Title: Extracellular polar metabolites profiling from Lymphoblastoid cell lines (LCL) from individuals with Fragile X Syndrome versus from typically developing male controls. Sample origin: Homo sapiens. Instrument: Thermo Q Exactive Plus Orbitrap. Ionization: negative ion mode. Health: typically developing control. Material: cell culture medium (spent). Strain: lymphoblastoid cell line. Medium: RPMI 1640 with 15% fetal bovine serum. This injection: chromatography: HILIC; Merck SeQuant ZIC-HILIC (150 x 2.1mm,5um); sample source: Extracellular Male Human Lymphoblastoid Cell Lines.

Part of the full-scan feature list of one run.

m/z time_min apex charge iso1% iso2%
426.130 8.27 5.0e4 - - -
417.211 8.27 4.6e4 - - -
627.221 8.27 6.1e4 1 59 21
84.044 8.29 3.4e5 - - -
481.164 8.29 2.6e5 - - -
193.035 8.29 2.3e5 - - -
356.051 8.29 1.9e5 - - -
128.029 8.29 1.5e5 - - -
236.077 8.29 1.4e5 - - -
457.130 8.29 1.2e5 - - -
185.154 8.29 1.2e5 - - -
218.992 8.29 1.2e5 - - -
154.086 8.29 1.1e5 - - -
451.004 8.29 1.0e5 - - -
381.085 8.29 9.9e4 - - -
365.136 8.29 6.3e4 - - -
262.972 8.29 5.8e4 - - -
348.048 8.29 4.6e4 - - -
315.101 8.29 2.3e5 - - -
349.046 8.29 1.2e5 - - -
450.006 8.29 8.1e4 - - -
447.007 8.29 6.7e4 - - -
452.006 8.29 5.5e4 - - -
663.168 8.29 5.2e4 1 26 -
455.007 8.29 5.0e4 - - -
99.044 8.31 4.4e5 - - -
347.051 8.31 2.9e5 - - -
126.018 8.31 2.3e5 - - -
459.170 8.31 1.8e5 1 30 -
257.078 8.31 1.3e5 1 10 -
126.055 8.31 1.2e5 - - -
314.104 8.31 9.7e4 - - -
271.004 8.31 9.6e4 - - -
185.111 8.31 9.5e4 - - -
330.024 8.31 7.8e4 - - -
396.106 8.31 7.6e4 - - -
108.011 8.31 6.8e4 - - -
454.090 8.31 4.7e4 - - -
289.104 8.32 5.3e4 - - -
180.066 8.34 3.7e5 - - -
311.110 8.34 3.0e5 - - -
332.115 8.34 1.9e5 - - -
123.044 8.34 7.3e4 - - -
349.095 8.34 6.9e4 - - -
145.117 8.36 4.2e5 - - -
266.088 8.36 4.1e5 - - -
91.029 8.36 3.8e5 - - -
186.078 8.36 3.5e5 - - -
216.089 8.36 2.5e5 - - -
202.073 8.36 2.1e5 - - -
333.035 8.36 1.6e5 - - -
98.938 8.36 1.6e5 - - -
196.062 8.36 1.6e5 - - -
210.078 8.36 1.4e5 - - -
213.089 8.36 1.4e5 - - -
237.089 8.36 1.4e5 - - -
228.089 8.36 1.3e5 - - -
99.055 8.36 1.3e5 - - -
113.925 8.36 1.3e5 - - -
190.073 8.36 1.2e5 - - -
99.948 8.36 1.2e5 - - -
241.084 8.36 1.1e5 - - -
164.046 8.36 1.1e5 - - -
164.975 8.36 1.1e5 - - -
151.050 8.36 1.1e5 - - -
191.019 8.36 1.0e5 - - -
243.100 8.36 1.0e5 - - -
97.057 8.36 9.9e4 - - -
230.104 8.36 9.7e4 - - -
269.116 8.36 9.3e4 - - -
357.048 8.36 8.5e4 - - -
239.105 8.36 8.3e4 - - -
269.212 8.36 8.1e4 - - -
257.115 8.36 7.7e4 - - -
267.100 8.36 7.5e4 - - -
278.116 8.36 6.7e4 - - -
253.084 8.36 6.6e4 - - -
230.067 8.36 6.5e4 - - -
227.093 8.36 6.4e4 - - -
251.105 8.36 6.4e4 - - -
182.046 8.36 6.3e4 - - -
294.111 8.36 6.2e4 - - -
226.073 8.36 6.2e4 - - -
244.084 8.36 6.1e4 - - -
409.041 8.36 5.7e4 - - -
221.104 8.36 5.7e4 - - -
214.976 8.36 5.4e4 - - -
238.085 8.36 5.3e4 - - -
231.088 8.36 5.1e4 - - -
272.078 8.36 1.0e5 1 12 -
649.216 8.36 5.2e4 - - -
271.094 8.36 4.6e4 - - -
95.979 8.38 4.2e5 - - -
159.067 8.38 4.0e5 - - -
108.019 8.38 3.6e5 - - -
101.932 8.38 3.5e5 - - -
132.922 8.38 3.3e5 - - -
143.107 8.38 3.3e5 - - -
99.924 8.38 3.2e5 - - -
111.019 8.38 3.0e5 - - -
110.035 8.38 2.9e5 - - -
116.920 8.38 2.5e5 - - -
97.039 8.38 2.4e5 - - -
189.077 8.38 2.3e5 - - -
183.986 8.38 2.3e5 - - -
145.079 8.38 2.3e5 - - -
200.056 8.38 1.9e5 - - -
145.048 8.38 1.8e5 - - -
173.082 8.38 1.7e5 - - -
479.105 8.38 1.5e5 - - -
201.077 8.38 1.4e5 - - -
102.931 8.38 1.4e5 - - -
201.997 8.38 1.3e5 - - -
108.044 8.38 1.2e5 - - -
129.031 8.38 1.1e5 - - -
161.082 8.38 1.1e5 - - -
108.055 8.38 1.1e5 - - -
211.073 8.38 1.0e5 - - -
361.007 8.38 1.0e5 1 11 -
138.019 8.38 7.8e4 - - -
356.150 8.38 6.9e4 - - -
335.031 8.38 6.5e4 - - -
223.028 8.38 6.1e4 - - -
217.072 8.38 5.9e4 - - -
278.043 8.38 5.6e4 - - -
290.952 8.38 4.6e4 - - -
452.096 8.41 4.5e5 1 21 -
96.008 8.41 4.4e5 - - -
82.040 8.41 3.0e5 - - -
100.039 8.41 2.2e5 - - -
204.976 8.41 1.8e5 - - -
123.019 8.41 1.6e5 - - -
188.056 8.41 1.5e5 - - -
122.024 8.41 1.4e5 - - -
208.984 8.41 9.5e4 - - -
188.103 8.41 9.3e4 - - -
117.918 8.41 7.8e4 - - -
255.114 8.41 7.4e4 - - -
165.018 8.41 7.3e4 - - -
178.050 8.41 7.1e4 - - -
185.111 8.41 6.8e4 - - -
481.100 8.41 6.7e4 - - -
112.998 8.41 6.6e4 - - -
319.019 8.41 4.9e4 - - -
231.006 8.41 4.7e4 - - -
260.971 8.41 1.0e5 - - -
173.056 8.43 1.6e5 - - -
78.965 8.43 1.2e5 - - -
137.891 8.43 1.0e5 - - -
170.045 8.43 7.6e4 - - -
112.003 8.43 7.0e4 - - -
176.071 8.43 6.4e4 - - -
647.156 8.43 5.4e4 1 40 43
219.175 8.43 4.8e4 - - -
243.062 8.43 8.3e4 - - -
168.970 8.45 4.4e5 - - -
293.099 8.45 3.9e5 1 13 8
137.034 8.45 1.9e5 - - -
487.179 8.45 1.7e5 1 23 -
186.981 8.45 1.7e5 - - -
467.149 8.45 1.3e5 1 15 -
132.899 8.45 1.1e5 - - -
150.030 8.45 9.9e4 - - -
132.042 8.45 9.7e4 - - -
445.154 8.45 8.9e4 - - -
206.971 8.45 8.1e4 - - -
480.103 8.45 8.1e4 - - -
319.027 8.45 7.8e4 - - -
150.959 8.45 6.1e4 - - -
465.089 8.45 5.3e4 - - -
141.066 8.45 5.1e4 - - -
265.020 8.45 4.7e4 - - -
253.987 8.48 2.7e5 - - -
169.097 8.48 6.6e4 - - -
342.035 8.48 5.6e4 - - -
169.970 8.48 5.3e4 - - -
239.040 8.48 4.8e4 - - -
473.163 8.48 8.8e4 1 18 -
453.133 8.48 6.2e4 - - -
265.083 8.48 6.0e4 - - -
341.109 8.48 5.1e4 - - -
130.040 8.50 3.8e5 - - -
285.082 8.50 3.6e5 1 12 -
216.023 8.50 3.4e5 - - -
191.986 8.50 1.4e5 - - -
156.056 8.50 7.6e4 - - -
164.082 8.50 7.5e4 - - -
209.997 8.50 6.4e4 - - -
117.020 8.50 5.8e4 - - -
146.024 8.50 4.7e4 - - -
136.039 8.50 4.6e4 - - -
146.965 8.53 2.3e5 - - -
153.027 8.53 1.5e5 - - -
324.094 8.55 2.1e5 - - -
404.105 8.55 1.3e5 - - -
212.056 8.55 6.5e4 - - -
207.036 8.55 5.9e4 - - -
300.081 8.55 1.1e5 1 10 -
310.077 8.55 6.1e4 - - -
336.079 8.55 5.9e4 - - -
322.063 8.55 5.3e4 - - -
175.061 8.57 3.1e5 - - -
158.046 8.57 1.5e5 - - -
120.019 8.57 1.2e5 - - -
314.097 8.57 1.0e5 - - -
161.913 8.57 1.0e5 - - -
212.094 8.57 9.0e4 - - -
174.078 8.57 8.4e4 - - -
255.100 8.57 7.8e4 - - -
92.928 8.57 7.1e4 - - -
172.957 8.57 6.4e4 - - -
240.089 8.57 6.0e4 - - -
126.030 8.57 5.1e4 - - -
231.023 8.60 2.3e5 - - -
146.038 8.60 1.1e5 - - -
208.020 8.60 7.5e4 - - -
286.060 8.60 1.5e5 1 7 -
216.853 8.62 5.3e4 - - -
131.035 8.65 3.3e5 - - -
148.051 8.65 2.4e5 - - -
257.034 8.65 8.2e4 - - -
372.996 8.65 7.4e4 - - -
96.984 8.65 6.9e4 - - -
285.964 8.65 4.9e4 - - -
382.101 8.65 1.2e5 - - -
394.134 8.65 1.1e5 1 21 -
146.038 8.67 2.5e5 - - -
315.069 8.67 1.1e5 - - -
197.075 8.67 1.0e5 - - -
203.960 8.67 7.0e4 - - -
540.037 8.67 6.8e4 1 51 -
186.025 8.67 6.6e4 - - -
115.050 8.67 5.6e4 - - -
528.082 8.67 5.1e4 - - -
441.035 8.67 5.6e4 1 19 -
146.050 8.69 2.8e5 - - -
96.976 8.69 2.6e5 - - -
184.973 8.69 2.0e5 - - -
359.045 8.69 1.7e5 - - -
488.163 8.69 1.4e5 - - -
146.055 8.69 1.0e5 - - -
135.970 8.69 9.7e4 - - -
141.959 8.69 9.7e4 - - -
351.014 8.69 9.0e4 1 29 -
117.054 8.69 5.7e4 - - -
307.008 8.69 5.4e4 - - -
240.062 8.69 4.8e4 - - -
337.063 8.70 4.3e5 - - -
371.001 8.70 1.7e5 - - -
132.040 8.72 3.2e5 - - -
175.046 8.72 3.2e5 - - -
349.019 8.72 2.5e5 - - -
866.858 8.72 1.3e5 2 70 -
217.063 8.72 1.1e5 - - -
339.988 8.72 1.0e5 1 11 -
577.234 8.72 8.4e4 - - -
128.038 8.72 7.5e4 - - -
219.976 8.72 6.3e4 - - -
199.986 8.72 6.2e4 - - -
97.057 8.72 5.9e4 - - -
371.998 8.72 5.6e4 - - -
432.924 8.72 5.6e4 - - -
357.035 8.72 7.1e4 - - -
134.035 8.74 4.4e5 - - -
99.924 8.74 4.4e5 - - -
181.975 8.74 2.8e5 - - -
215.960 8.74 2.5e5 - - -
144.056 8.74 2.4e5 - - -
147.042 8.74 2.3e5 - - -
172.062 8.74 2.2e5 - - -
177.077 8.74 2.2e5 - - -
187.062 8.74 2.0e5 - - -
173.046 8.74 2.0e5 - - -
247.969 8.74 2.0e5 - - -
119.024 8.74 2.0e5 - - -
133.040 8.74 1.9e5 - - -
160.051 8.74 1.9e5 - - -
185.968 8.74 1.7e5 - - -
337.051 8.74 1.6e5 - - -
216.089 8.74 1.6e5 - - -
214.073 8.74 1.6e5 - - -
139.980 8.74 1.6e5 - - -
225.090 8.74 1.4e5 - - -
128.029 8.74 1.3e5 - - -
202.980 8.74 1.1e5 - - -
119.060 8.74 1.0e5 - - -
159.970 8.74 9.4e4 - - -
191.056 8.74 9.2e4 - - -
211.073 8.74 9.1e4 - - -
142.040 8.74 7.8e4 - - -
350.016 8.74 7.5e4 - - -
228.960 8.74 7.4e4 1 26 -
203.056 8.74 7.1e4 - - -
198.957 8.74 5.6e4 - - -
218.067 8.74 5.3e4 - - -
577.903 8.74 5.1e4 - - -
222.078 8.74 5.0e4 - - -
252.100 8.74 4.7e4 - - -
297.022 8.74 2.3e5 1 7 14
267.012 8.74 1.5e5 1 5 7
214.048 8.76 3.7e5 - - -
243.977 8.76 2.8e5 - - -
866.355 8.76 1.8e5 1 51 -
191.019 8.76 1.6e5 - - -
128.039 8.76 1.1e5 - - -
344.082 8.76 1.1e5 - - -
170.996 8.76 1.0e5 - - -
323.949 8.76 6.8e4 - - -
84.937 8.76 5.9e4 - - -
109.933 8.76 4.7e4 - - -
132.040 8.79 4.0e5 - - -
89.034 8.79 2.8e5 - - -
186.040 8.79 2.1e5 - - -
85.998 8.79 1.2e5 - - -
254.067 8.79 9.1e4 - - -
128.030 8.79 8.9e4 - - -
96.984 8.79 6.7e4 - - -
432.673 8.79 6.6e4 2 37 -
166.959 8.79 5.8e4 - - -
130.040 8.81 3.5e5 - - -
134.034 8.81 2.9e5 - - -
72.008 8.81 1.5e5 - - -
213.089 8.81 1.5e5 - - -
267.072 8.81 1.4e5 - - -
82.953 8.81 9.3e4 - - -
577.568 8.81 6.5e4 - - -
336.999 8.81 6.2e4 - - -
242.104 8.81 6.1e4 - - -
366.064 8.81 5.3e4 - - -
292.993 8.81 4.9e4 - - -
313.974 8.81 4.7e4 - - -
335.003 8.84 1.5e5 - - -
356.985 8.84 1.2e5 - - -
173.008 8.84 8.8e4 - - -
117.054 8.84 6.1e4 - - -
345.029 8.84 5.5e4 - - -
323.047 8.84 1.3e5 1 9 -
336.001 8.84 5.0e4 - - -
135.970 8.86 8.2e4 - - -
230.024 8.86 6.1e4 - - -
92.994 8.86 4.9e4 - - -
196.909 8.86 4.8e4 - - -
343.020 8.86 4.7e4 - - -
95.979 8.88 4.0e5 - - -
274.973 8.88 2.8e5 - - -
160.060 8.88 2.1e5 - - -
196.903 8.88 1.5e5 - - -
330.067 8.88 1.0e5 1 8 -
142.050 8.88 9.7e4 - - -
133.026 8.88 7.9e4 - - -
233.954 8.88 6.4e4 - - -
274.014 8.88 6.3e4 - - -
273.966 8.88 5.4e4 - - -
141.980 8.88 4.8e4 - - -
260.971 8.88 4.6e4 - - -
125.964 8.91 2.6e5 - - -
207.955 8.91 2.2e5 - - -
206.958 8.91 2.0e5 - - -
169.954 8.91 7.3e4 - - -
113.925 8.91 6.2e4 - - -
273.883 8.91 8.1e4 - - -
272.883 8.93 4.3e5 - - -
154.011 8.93 4.0e5 - - -
212.013 8.93 1.5e5 - - -
232.955 8.93 1.4e5 1 22 -
132.034 8.93 1.3e5 - - -
144.975 8.93 1.0e5 - - -
322.983 8.93 9.8e4 1 6 9
229.961 8.93 8.4e4 - - -
94.003 8.93 8.3e4 - - -
331.014 8.93 7.0e4 - - -
321.985 8.93 6.0e4 - - -
137.891 8.93 5.4e4 - - -
497.990 8.93 5.3e4 1 29 30
344.965 8.93 4.9e4 - - -
320.988 8.94 1.8e5 - - -
342.969 8.94 1.3e5 - - -
143.915 8.96 1.1e5 - - -
309.032 8.96 1.1e5 1 8 -
216.853 8.96 7.4e4 - - -
143.959 8.96 7.1e4 - - -
91.029 8.98 4.5e5 - - -
184.062 8.98 1.2e5 - - -
216.089 8.98 1.2e5 - - -
214.073 8.98 9.8e4 - - -
316.890 8.98 8.2e4 1 24 7
204.088 8.98 6.6e4 - - -
158.071 8.98 6.4e4 - - -
199.062 8.98 6.1e4 - - -
164.082 8.98 6.1e4 - - -
83.012 8.98 5.9e4 - - -
172.009 8.98 5.8e4 - - -
148.062 8.98 5.5e4 - - -
151.061 8.98 4.9e4 - - -
172.051 8.98 4.7e4 - - -
217.007 9.00 1.6e5 - - -
161.913 9.00 1.4e5 - - -
194.004 9.00 1.2e5 - - -
201.077 9.00 1.0e5 - - -
225.089 9.00 9.4e4 - - -
